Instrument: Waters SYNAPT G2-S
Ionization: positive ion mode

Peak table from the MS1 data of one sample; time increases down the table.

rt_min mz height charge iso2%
15.91 367.334 9.1e3 - -
15.91 845.666 8.0e3 1 101
15.91 439.414 7.3e3 - -
15.91 873.698 7.0e3 - -
15.99 703.660 1.2e4 - -
15.99 453.430 7.3e3 - -
16.04 503.107 1.5e4 - -
16.04 884.756 1.2e4 1 -
16.04 905.687 1.0e4 1 -
16.09 587.576 1.2e4 1 -
16.09 479.446 8.6e3 - -
16.09 838.752 6.0e3 - -
16.14 1107.898 8.4e3 1 -
16.14 613.591 8.3e3 - -
16.14 467.446 7.6e3 - -
16.14 297.242 6.2e3 - -
16.19 717.675 9.5e3 - -
16.19 559.473 8.8e3 - -
16.24 575.576 1.4e4 - -
16.24 430.090 1.3e4 - -
16.24 587.503 1.2e4 - -
16.29 709.597 1.2e4 - -
16.29 705.675 1.1e4 - -
16.29 885.775 9.3e3 - -
16.29 889.724 5.6e3 - -
16.34 549.456 1.3e4 - -
16.34 237.222 1.2e4 - -
16.34 219.211 1.1e4 - -
16.34 337.273 1.1e4 - -
16.34 481.461 8.6e3 - -
16.40 993.869 1.3e4 1 -
16.40 357.068 9.2e3 - -
16.40 223.064 8.9e3 - -
16.40 504.108 5.4e3 - -
16.40 95.086 4.1e3 - -
16.47 495.477 1.3e4 - -
16.47 325.274 1.2e4 - -
16.47 493.462 1.0e4 - -
16.47 495.266 9.8e3 - -
16.47 924.802 8.2e3 - -
